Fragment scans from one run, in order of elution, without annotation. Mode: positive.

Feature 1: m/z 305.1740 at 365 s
105.0701	3
107.0856	5
109.0651	5
119.0856	4
121.1013	5
131.0854	3
133.1015	4
135.0806	3
145.1012	4
157.1014	4
159.1171	5
161.0961	4
171.1170	5
173.1327	3
175.1117	4
185.0967	3
185.1322	5
187.1120	5
189.0917	3
199.1114	4
199.1484	4
203.1068	4
213.1278	5
221.1174	34
227.1429	5
231.1016	4
241.1226	4
241.1582	4
245.1532	5
247.1330	4
259.1333	7
259.1691	7
269.1537	6
287.1279	7
287.1642	12
305.1745	100

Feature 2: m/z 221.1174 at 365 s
85.0285	5
93.0698	6
95.0491	5
95.0856	7
99.0441	24
105.0699	12
107.0856	13
109.0648	8
109.1013	8
111.0442	5
117.0700	6
119.0857	15
121.0649	6
121.1013	7
123.0805	8
131.0858	6
133.0650	6
133.1012	21
135.0805	15
137.0598	17
137.0962	19
147.0805	8
147.1169	20
151.1119	9
157.1016	7
161.0603	5
161.0963	30
163.0756	22
165.0551	10
175.0760	6
175.1118	30
179.1068	58
193.1224	91
203.0706	7
203.1052	21
221.1171	100

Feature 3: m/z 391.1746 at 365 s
93.0699	9
107.0856	8
109.0648	9
119.0857	9
121.1014	9
123.0804	8
131.0856	9
143.0855	10
145.1013	8
149.0235	98
157.1017	10
161.0962	10
167.0337	10
171.1174	9
173.0956	10
197.1330	10
225.1288	8
267.1379	9
271.1325	9
281.1535	14
285.1481	10
299.1640	16
309.1116	11
309.1483	16
309.1844	9
313.1430	10
327.1223	14
327.1591	26
327.1958	9
345.1704	15
355.1539	20
355.1920	9
373.1265	10
373.1650	31
373.2029	11
391.1742	100

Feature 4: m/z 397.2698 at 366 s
83.0493	25
93.0699	26
95.0493	27
105.0700	26
107.0856	32
109.0647	25
121.0649	24
121.1017	26
123.0806	28
133.1012	24
135.0804	24
145.1015	32
149.0965	24
159.1166	24
161.0963	24
177.0911	28
189.0917	24
201.1280	23
203.1068	24
213.1275	23
227.1433	24
231.1379	24
255.1386	23
269.1541	31
273.1487	30
279.2426	75
287.1640	42
297.1481	29
297.2533	49
315.1590	68
319.1550	25
333.1701	55
343.1543	34
361.1653	61
379.1776	72
397.2680	100

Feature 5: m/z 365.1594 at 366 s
93.0700	17
95.0492	15
107.0857	21
109.0648	17
119.0858	22
123.0805	17
135.0807	20
145.1015	16
149.0965	15
157.1015	25
159.1169	18
161.0965	16
171.1173	26
173.0963	21
175.1119	17
185.1325	18
199.1121	17
213.1278	22
217.1225	18
241.1220	18
255.1384	26
259.1329	20
269.1523	16
273.1488	31
283.1326	24
283.1687	23
287.1280	17
301.1429	41
301.1790	23
305.1376	16
319.1541	41
329.1383	37
329.1746	28
347.1483	43
347.1862	40
365.1576	100

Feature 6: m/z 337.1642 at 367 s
81.0701	14
93.0698	14
95.0856	15
107.0855	16
119.0857	18
121.1012	17
123.0807	15
133.1011	19
145.1013	22
157.1015	20
159.1169	18
171.1171	25
175.1121	16
177.0910	15
185.1328	17
187.1119	18
189.0910	15
199.1119	16
203.1065	17
213.1278	19
217.1226	17
227.1432	23
229.1229	15
231.1381	25
245.1539	32
255.1379	29
259.1334	25
273.1485	54
277.1434	15
283.1326	16
291.1590	32
301.1427	40
301.1792	19
319.1539	64
319.1909	17
337.1633	100

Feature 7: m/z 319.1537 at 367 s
93.0700	9
105.0700	10
107.0856	11
109.0650	9
119.0858	10
133.1012	12
135.0442	28
135.0806	10
143.0859	9
145.1014	11
157.1014	15
159.1172	12
171.1168	14
173.0962	10
173.1326	9
185.1325	16
187.1116	10
199.1117	10
199.1489	10
209.1328	10
211.1478	9
213.1274	19
217.1227	9
227.1428	17
231.1375	13
241.1226	9
245.1530	12
255.1381	25
259.1327	12
273.1487	30
273.1847	10
283.1328	15
283.1691	10
301.1430	34
301.1797	18
319.1533	100

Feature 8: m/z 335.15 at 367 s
107.0855	15
119.0858	15
123.0806	12
145.1012	20
147.0807	11
157.1017	16
159.1169	19
161.0966	13
171.1169	17
173.0959	15
173.1331	12
183.1173	13
185.1327	13
187.1122	16
189.0912	11
197.1325	15
201.1275	14
211.1122	13
215.1431	12
225.1279	14
229.1225	23
243.1381	26
245.1529	11
253.1225	12
257.1532	15
261.1484	15
271.1329	39
271.1690	28
275.1276	13
289.1434	30
289.1795	20
299.1279	19
299.1641	26
317.1379	39
317.1748	38
335.1474	100

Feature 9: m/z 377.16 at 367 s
83.0493	12
107.0856	7
109.0649	7
111.0440	7
119.0857	10
121.1010	8
123.0804	7
129.0546	35
145.1017	8
149.1325	7
157.1018	7
159.1172	7
167.1433	30
171.1169	8
183.1173	9
199.1124	7
225.1278	7
227.1075	7
239.1644	26
241.1224	7
243.1382	8
267.1390	8
269.1533	8
271.1327	8
285.1488	13
295.1323	9
295.1686	9
313.1429	16
313.1795	12
315.1581	9
331.1543	16
341.1383	11
341.1756	11
359.1488	26
359.1866	15
377.1575	100

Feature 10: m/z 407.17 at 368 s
83.0493	11
95.0492	11
107.0855	12
114.0915	21
119.0852	13
121.1015	11
133.1013	13
143.0854	14
145.1337	23
157.1010	10
159.0808	11
161.0960	14
171.1167	12
173.0963	13
187.1116	12
189.0909	11
255.1382	13
269.1538	14
283.1325	15
297.1479	19
297.1847	11
298.2018	16
299.1643	13
315.1588	17
325.1432	20
325.1803	17
343.1544	26
343.1915	17
353.1758	11
361.1636	17
361.2055	11
371.1525	16
371.1867	21
389.1541	37
389.2054	21
407.1680	100

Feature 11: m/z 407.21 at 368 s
105.0701	20
107.0856	25
109.0648	28
114.0916	60
119.0856	26
133.1013	20
143.0854	23
145.1015	27
145.1336	65
157.1016	26
173.0960	25
185.1319	20
187.1122	20
189.0910	29
229.1217	22
255.1383	29
269.1536	22
283.1334	21
297.1479	34
298.2001	24
299.1639	21
301.1431	22
315.1584	31
325.1430	33
325.1802	27
343.1545	55
343.1913	39
347.1477	20
353.1742	20
361.1647	40
371.1453	40
371.1904	24
375.1402	20
389.1545	70
389.2056	40
407.2088	100

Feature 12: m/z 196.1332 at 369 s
150.0914	11
178.1227	100
196.1333	77

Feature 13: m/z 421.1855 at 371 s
93.0701	13
95.0492	11
107.0856	12
109.0650	16
119.0857	13
121.0652	11
145.1012	13
157.1015	18
159.1172	11
161.0965	15
171.1171	13
173.0956	14
185.1327	12
187.1117	11
209.1324	12
229.1225	11
241.1229	11
255.1386	13
269.1535	13
283.1329	12
283.1687	12
293.1533	11
297.1481	14
311.1638	19
315.1584	14
325.1440	12
329.1746	14
339.1593	26
339.1960	14
357.1704	33
367.1543	14
375.1808	20
385.1619	25
385.2100	14
403.1745	38
421.1837	100

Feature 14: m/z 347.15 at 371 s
81.0701	14
93.0700	25
95.0855	14
99.0442	14
101.0598	33
105.0700	22
107.0856	17
119.0857	18
121.1014	15
129.0549	18
131.0856	14
133.1011	25
143.0858	14
145.1016	15
157.1013	16
159.1172	16
171.1170	21
197.1326	15
209.1323	16
213.1274	15
237.1282	14
237.1639	14
241.1225	15
255.1380	19
261.1638	15
269.1540	14
283.1331	21
283.1690	22
287.1643	13
301.1433	27
301.1801	20
311.1642	15
311.2009	13
329.1382	29
329.1746	34
347.1476	100

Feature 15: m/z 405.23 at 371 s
81.0702	6
83.0494	6
93.0700	6
95.0492	6
107.0857	9
109.0650	7
119.0854	7
121.1011	7
123.0808	6
145.1012	6
149.0961	6
157.1012	7
161.0957	7
169.1013	6
171.1171	6
173.0972	7
187.1117	6
211.1132	7
267.1752	6
269.1545	6
281.1534	7
295.1691	12
299.1638	6
313.1426	9
313.1794	8
323.1645	11
341.1375	6
341.1751	16
345.1708	7
351.1590	7
359.1494	6
359.1890	9
369.1706	13
387.1361	13
387.1830	19
405.2269	100

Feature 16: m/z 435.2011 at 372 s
83.0495	18
93.0701	15
95.0856	17
105.0700	19
107.0857	19
109.0649	21
119.0856	23
121.1016	17
131.0857	14
133.1012	16
135.0805	16
145.1011	21
147.0806	15
157.1014	18
159.1172	16
161.0960	18
171.1168	16
173.0965	18
189.0915	16
203.1068	15
211.1118	17
243.1386	15
311.1635	23
325.1804	20
329.1745	15
353.1752	25
371.1480	21
371.1866	35
381.1705	16
389.1593	15
389.1976	15
399.1428	16
399.1841	20
417.1517	29
417.1974	38
435.2069	100

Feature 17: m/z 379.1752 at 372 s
81.0700	11
95.0855	11
107.0855	12
109.0649	12
119.0857	11
121.1011	11
133.1014	14
145.1016	14
157.1014	11
159.0803	12
159.1176	11
161.0966	13
169.1006	11
171.1168	18
173.0965	12
187.1117	12
199.1116	12
213.1282	14
215.1073	13
227.1431	12
231.1019	11
241.1584	11
255.1379	14
269.1534	20
273.1485	13
287.1634	17
297.1482	24
297.1845	11
301.1428	17
315.1588	43
319.1543	12
325.1435	12
333.1696	27
343.1548	33
361.1647	46
379.1738	100

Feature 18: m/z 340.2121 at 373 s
79.0545	17
80.0495	9
81.0701	15
91.0543	32
93.0700	20
95.0492	11
95.0856	11
105.0700	20
107.0492	16
107.0855	11
117.0700	19
119.0856	22
121.1016	11
129.0699	14
131.0857	28
133.0650	12
133.1013	13
143.0857	14
145.1013	18
147.0806	11
157.1013	12
159.0806	8
159.1170	12
169.1013	11
171.1167	12
173.1328	9
183.1172	10
185.1329	8
286.1801	25
304.1906	54
305.1378	16
305.1742	9
317.1128	24
322.2017	100
323.1488	15
340.2150	14

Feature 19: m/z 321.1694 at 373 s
107.0857	21
109.0649	16
119.0856	19
121.1013	14
123.0805	13
131.0857	15
133.1012	14
145.1013	17
147.1171	13
157.1012	18
159.0804	14
159.1172	19
161.0966	14
171.1171	17
173.0964	19
173.1327	14
175.1123	16
187.1119	19
187.1476	13
197.1327	13
201.1276	19
215.1069	13
215.1432	21
229.1230	19
229.1586	17
239.1434	14
243.1379	19
257.1179	18
257.1536	39
261.1487	18
275.1280	16
275.1640	25
285.1483	33
303.1222	20
303.1590	54
321.1690	100

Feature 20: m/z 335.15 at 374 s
93.0699	12
95.0855	14
105.0698	13
107.0856	15
119.0858	16
121.1014	11
131.0854	12
133.1011	14
145.1014	19
157.1016	18
159.1172	16
169.1013	14
171.1168	20
173.0960	11
173.1326	15
175.1115	11
183.1169	16
185.1327	13
187.1121	17
201.1275	15
215.1078	13
215.1428	12
225.1276	13
229.1226	22
243.1379	31
253.1587	13
257.1528	16
271.1327	33
271.1692	31
289.1431	30
289.1794	18
299.1277	22
299.1638	27
317.1379	42
317.1749	38
335.1471	100

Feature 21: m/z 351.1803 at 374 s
95.0856	19
107.0856	19
109.0650	18
119.0855	22
121.1013	19
133.1013	24
145.1013	19
157.1010	21
159.1169	24
161.0962	21
171.1170	20
173.0967	18
175.1122	18
187.1120	17
203.1073	17
213.1277	19
217.1225	21
227.1427	19
231.1370	18
241.1590	21
245.1176	20
245.1533	22
259.1329	23
259.1689	24
269.1536	32
273.1482	19
287.1278	25
287.1641	52
297.1477	18
305.1381	21
305.1741	41
315.1221	18
315.1588	50
333.1326	31
333.1697	74
351.1791	100

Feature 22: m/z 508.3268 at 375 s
81.0701	1
93.0700	3
110.0965	46
416.3165	4
434.3268	10
454.2971	2
472.3059	13
490.3165	50
508.3283	100

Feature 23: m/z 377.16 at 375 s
81.0701	11
83.0493	13
95.0857	12
107.0853	14
109.0649	12
119.0857	11
135.0803	10
145.1014	13
157.1012	15
159.1169	12
161.0962	11
171.1170	17
173.0960	13
185.1327	11
197.1325	11
213.1264	12
215.1070	11
225.1269	13
239.1434	10
243.1381	13
253.1594	12
267.1386	20
271.1683	11
285.1484	21
295.1324	12
295.1687	12
299.1636	12
313.1429	33
313.1794	19
331.1541	31
331.1913	11
341.1380	15
341.1761	21
359.1484	33
359.1863	26
377.1577	100

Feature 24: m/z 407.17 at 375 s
93.0699	18
105.0698	16
107.0855	14
109.0650	14
119.0857	20
121.0648	13
121.1012	13
133.1013	15
135.0801	13
145.1012	15
157.1016	14
159.1174	16
187.1121	16
203.1064	13
211.1488	13
229.1228	14
255.1380	14
257.1537	14
269.1534	16
283.1328	17
283.1693	13
297.1484	20
297.1846	15
315.1582	15
325.1433	24
325.1802	20
343.1539	30
343.1913	21
353.1753	15
361.1652	21
371.1457	20
371.1886	26
389.1530	34
389.2058	27
389.2763	15
407.1678	100

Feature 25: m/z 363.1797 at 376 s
93.0700	12
95.0856	11
105.0699	15
107.0856	15
119.0858	17
131.0858	13
133.1013	12
145.1014	14
157.1014	15
159.1169	15
171.1169	19
183.1170	12
185.1325	12
197.1323	13
199.1120	12
211.1482	17
215.1069	12
225.1281	13
229.1225	14
239.1425	12
243.1378	15
253.1595	16
257.1531	18
271.1337	12
271.1686	18
281.1534	17
285.1487	13
299.1278	12
299.1639	40
303.1584	14
317.1388	13
317.1748	25
327.1588	31
345.1328	14
345.1700	59
363.1797	100

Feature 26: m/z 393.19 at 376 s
95.0493	21
105.0700	19
107.0857	21
109.0649	22
119.0860	24
121.1012	21
133.1010	26
135.0809	19
145.1016	19
147.0807	19
157.1013	27
159.0803	18
161.0960	19
171.1167	22
185.1327	18
199.1121	19
203.1075	19
227.1074	19
229.1230	20
241.1229	20
255.1382	23
269.1534	25
283.1330	27
283.1646	28
301.1429	28
311.1635	37
315.1592	20
329.1381	31
329.1749	56
347.1502	27
347.1842	27
357.1327	23
357.1706	36
375.1424	38
375.1808	57
393.1896	100

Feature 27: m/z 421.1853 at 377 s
93.0700	11
95.0854	9
105.0699	9
107.0858	11
109.0646	13
119.0857	13
121.1011	9
123.0808	10
133.1011	9
135.0802	9
145.1013	10
157.1011	10
159.1166	8
161.0957	12
165.0909	9
171.1171	9
175.1122	11
187.1112	9
211.1117	9
241.1221	10
269.1556	11
283.1682	9
297.1475	10
311.1631	16
315.1579	9
325.1439	9
329.1740	14
339.1583	17
339.1958	11
343.1540	11
357.1699	26
375.1808	16
385.1620	22
385.2092	9
403.1741	27
421.1830	100

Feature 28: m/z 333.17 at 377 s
105.0698	9
107.0858	10
109.0649	10
119.0856	15
133.1011	11
135.0803	10
143.0854	10
145.1011	10
149.0965	9
157.1014	13
159.1171	13
161.0964	9
171.1169	14
173.0966	10
173.1325	10
185.1326	10
197.1330	10
199.1122	12
209.1324	9
213.1275	13
227.1072	9
227.1431	17
241.1594	11
255.1376	13
259.1701	9
269.1176	9
269.1534	27
273.1489	11
287.1277	13
287.1640	30
297.1481	17
297.1842	10
315.1215	14
315.1587	45
315.1960	13
333.1689	100

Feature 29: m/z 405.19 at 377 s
81.0700	10
93.0701	11
95.0855	10
105.0700	9
107.0857	11
109.0651	12
119.0859	10
121.1013	9
133.1013	11
145.1013	9
157.1013	10
159.1171	10
161.0964	8
171.1167	10
173.0964	10
183.1176	10
185.1326	8
199.1122	9
201.0908	8
241.1228	8
281.1536	13
285.1485	9
295.1691	13
299.1638	12
313.1790	10
323.1651	11
341.1369	9
341.1755	20
345.1708	10
359.1874	13
369.1699	21
369.2076	9
387.1354	14
387.1803	25
387.2194	8
405.1898	100

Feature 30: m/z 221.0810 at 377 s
119.0856	3
133.0650	4
147.0805	5
151.0756	7
162.0678	4
175.0756	9
175.1118	4
179.0704	100
193.0860	7
221.0812	27

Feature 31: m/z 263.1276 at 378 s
79.0545	4
83.0494	16
93.0699	11
105.0700	28
107.0855	10
119.0857	9
121.0649	30
131.0856	9
133.0649	19
133.1013	10
135.0805	28
143.0856	6
145.1011	6
147.0804	5
147.1170	12
151.0755	77
157.1011	6
161.0598	6
161.0961	6
161.1328	10
171.1170	13
173.0965	5
173.1326	6
175.0759	6
175.1119	22
179.0703	10
189.1276	30
191.1432	5
193.1225	19
199.1118	15
203.1062	4
217.1227	100
235.1331	30
245.1163	8
245.1536	6
263.1267	36

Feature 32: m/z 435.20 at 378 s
81.0702	32
93.0700	39
95.0492	39
95.0856	42
107.0856	41
109.0650	35
109.1013	35
119.0860	44
133.1011	44
143.0857	31
145.1014	32
147.0805	37
157.1017	54
159.1171	40
161.0966	37
173.0966	30
181.1225	37
185.1326	30
187.1118	33
199.1120	30
211.1121	34
283.1695	31
297.1480	34
307.1688	33
311.1641	48
325.1441	31
325.1796	42
343.1908	37
353.1752	55
357.1702	38
371.1475	43
371.1864	86
389.2003	41
399.1799	67
417.1494	49
417.1964	100

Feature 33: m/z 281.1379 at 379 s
83.0494	9
93.0699	7
105.0701	13
107.0856	8
109.0649	7
119.0854	9
121.0648	12
121.1014	7
131.0858	7
133.0648	7
133.1013	11
135.0805	19
145.1013	8
147.1172	10
151.0756	36
157.1013	7
161.0963	8
161.1325	8
163.0753	6
171.1168	8
173.1327	6
175.1119	17
179.0706	10
189.1275	18
191.1435	6
193.1224	12
199.1117	9
203.1069	9
217.1227	73
221.1162	9
235.1328	44
245.1171	8
245.1548	8
263.1277	47
263.1632	8
281.1379	100

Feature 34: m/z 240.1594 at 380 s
83.0493	14
93.0700	12
95.0856	10
97.0649	4
109.0651	3
111.0805	20
113.0598	9
121.0649	11
123.0805	13
125.0961	5
139.0754	29
149.0599	22
159.1168	4
163.1119	4
167.0706	11
177.1275	17
205.1225	41
208.1336	15
222.1486	4
223.1332	100
240.1587	31

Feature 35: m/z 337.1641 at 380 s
93.0700	11
105.0700	11
107.0857	16
109.0649	13
119.0857	13
121.1013	11
123.0804	12
133.1014	12
145.1014	13
149.0958	11
157.1014	13
159.1171	15
161.0962	11
171.1168	15
173.0959	10
175.1124	11
185.1326	14
187.1121	15
189.0911	10
199.1119	11
203.1071	11
213.1280	13
217.1229	14
227.1432	18
231.1379	19
245.1538	21
247.1321	11
255.1383	21
259.1330	15
273.1487	40
291.1589	29
301.1431	33
301.1795	13
319.1541	49
319.1903	11
337.1631	100

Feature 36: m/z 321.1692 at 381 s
93.0699	12
105.0700	13
107.0856	18
109.0650	14
119.0857	14
121.1013	13
133.1010	15
135.0805	12
145.1013	16
149.0960	13
157.1011	17
159.1171	21
161.0962	14
171.1168	17
173.0967	16
173.1331	16
175.1117	16
183.1170	14
187.1120	13
197.1325	12
201.1274	14
215.1070	12
215.1430	22
229.1228	15
229.1588	15
239.1428	15
243.1379	19
257.1142	12
257.1538	37
261.1482	30
275.1284	15
275.1641	29
285.1483	35
303.1224	21
303.1585	59
321.1690	100

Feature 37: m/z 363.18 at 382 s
107.0855	9
109.0651	11
119.0856	10
121.1012	9
133.1013	9
135.0804	10
145.1014	8
157.1013	12
159.1172	9
171.1166	13
173.0963	9
197.1321	12
199.1120	9
201.0910	9
211.1482	9
213.1285	8
215.1065	12
225.1281	8
229.1230	13
239.1434	9
243.1383	10
253.1595	9
257.1532	13
271.1330	9
271.1692	15
281.1534	16
285.1485	14
299.1278	9
299.1639	30
303.1591	11
317.1383	14
317.1749	20
327.1590	27
345.1328	17
345.1706	40
363.1795	100

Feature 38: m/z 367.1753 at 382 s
95.0855	33
107.0857	42
109.0650	36
109.1014	32
119.0854	41
121.1013	35
123.0803	42
133.1014	40
145.1011	50
149.0966	31
151.0754	36
157.1011	37
159.1169	44
171.1167	38
173.0961	47
175.1120	34
187.1120	40
197.1332	33
203.1071	31
215.1434	38
229.1225	42
239.1436	31
243.1383	49
257.1541	49
271.1325	31
275.1619	34
285.1486	59
289.1439	32
303.1588	90
307.1544	33
313.1430	51
321.1702	55
331.1538	100
331.1912	41
349.1654	86
367.1725	100

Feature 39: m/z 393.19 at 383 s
95.0492	18
95.0857	16
107.0855	25
109.0650	16
119.0854	21
145.1014	24
157.1009	18
159.0808	15
159.1171	17
161.0963	16
171.1164	18
183.1163	18
187.1119	16
195.1175	16
199.1113	16
213.1271	16
215.1074	15
255.1377	22
269.1534	23
283.1321	18
283.1686	23
287.1633	15
301.1433	20
301.1793	17
311.1268	16
311.1637	29
315.1588	17
329.1376	21
329.1749	43
339.1588	17
347.1480	18
347.1864	26
357.1699	39
375.1360	35
375.1831	46
393.1893	100

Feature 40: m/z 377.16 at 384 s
107.0857	13
109.0648	10
119.0855	13
123.0804	10
131.0856	12
133.1014	13
145.1014	14
157.1013	12
159.0811	10
159.1170	13
171.1172	13
173.0966	12
183.1166	10
199.1122	10
211.1124	10
211.1481	10
239.1435	10
243.1377	12
253.1228	12
257.1537	10
267.1384	14
271.1329	12
271.1651	10
285.1485	16
295.1314	12
295.1689	13
313.1430	22
313.1793	24
315.1588	11
331.1539	26
331.1909	12
341.1380	17
341.1761	15
359.1485	30
359.1861	27
377.1573	100

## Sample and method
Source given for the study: environmental samples
Acquired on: Q Exactive
Latitude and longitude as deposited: 34.85 N, 121.50 W
Extract: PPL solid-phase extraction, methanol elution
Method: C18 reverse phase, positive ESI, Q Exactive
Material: seawater dissolved organic matter
Title: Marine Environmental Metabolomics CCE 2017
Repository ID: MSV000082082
